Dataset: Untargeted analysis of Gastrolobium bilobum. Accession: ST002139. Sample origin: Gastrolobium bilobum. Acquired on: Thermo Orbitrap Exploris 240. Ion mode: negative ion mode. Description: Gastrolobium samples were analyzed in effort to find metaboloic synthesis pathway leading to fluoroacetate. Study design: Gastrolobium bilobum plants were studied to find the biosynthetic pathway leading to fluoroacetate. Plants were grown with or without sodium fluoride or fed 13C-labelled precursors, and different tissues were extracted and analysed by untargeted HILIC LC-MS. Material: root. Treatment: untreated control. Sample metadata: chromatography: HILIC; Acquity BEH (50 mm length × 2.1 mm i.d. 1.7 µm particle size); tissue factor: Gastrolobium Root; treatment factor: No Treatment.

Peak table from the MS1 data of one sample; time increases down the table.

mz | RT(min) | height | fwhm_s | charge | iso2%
376.9944 | 1.63 | 6.4e4 | 1 | - | -
146.0347 | 1.63 | 6.2e4 | 11 | - | -
388.0606 | 1.63 | 5.8e4 | 1 | - | -
349.0493 | 1.63 | 5.1e4 | 1 | - | -
188.9415 | 1.63 | 5.5e5 | 1 | 1 | -
183.9919 | 1.63 | 3.8e5 | 31 | 1 | -
186.9340 | 1.63 | 2.6e5 | 1 | - | -
312.1199 | 1.63 | 2.5e5 | 1 | - | -
203.9368 | 1.63 | 1.9e5 | 1 | - | -
189.9402 | 1.63 | 1.8e5 | 1 | - | -
356.1231 | 1.63 | 1.6e5 | 1 | - | -
344.9791 | 1.63 | 1.6e5 | 3 | - | -
267.9530 | 1.63 | 1.4e5 | 1 | - | -
142.9445 | 1.63 | 9.7e4 | 1 | - | -
287.0983 | 1.63 | 9.4e4 | 1 | - | -
210.9691 | 1.63 | 7.9e4 | 4 | - | -
217.0718 | 1.63 | 7.5e4 | 1 | - | -
147.0664 | 1.63 | 7.1e4 | 1 | - | -
173.0091 | 1.63 | 4.8e4 | 1 | - | -
465.2718 | 1.64 | 3.8e5 | 1 | 1 | -
285.1011 | 1.64 | 3.5e5 | 1 | - | -
236.8305 | 1.64 | 7.9e4 | 4 | - | -
161.0456 | 1.64 | 7.2e4 | 2 | - | -
122.9755 | 1.64 | 6.6e4 | 1 | - | -
335.1715 | 1.64 | 5.4e4 | 1 | - | -
213.0403 | 1.64 | 5.3e4 | 1 | - | -
402.0736 | 1.64 | 5.6e5 | 1 | 1 | -
175.0612 | 1.64 | 2.8e5 | 1 | - | -
249.9423 | 1.64 | 2.5e5 | 2 | - | -
453.2694 | 1.64 | 2.3e5 | 1 | - | -
549.1248 | 1.64 | 2.2e5 | 1 | - | -
143.9520 | 1.64 | 2.0e5 | 1 | - | -
531.2123 | 1.64 | 1.6e5 | 1 | - | -
190.0218 | 1.64 | 1.4e5 | 1 | - | -
329.1332 | 1.64 | 1.3e5 | 1 | - | -
362.8754 | 1.64 | 1.1e5 | 1 | - | -
57.9833 | 1.64 | 8.9e4 | 1 | - | -
173.0456 | 1.64 | 8.5e4 | 1 | - | -
505.1354 | 1.64 | 8.4e4 | 1 | - | -
229.0717 | 1.64 | 7.6e4 | 1 | - | -
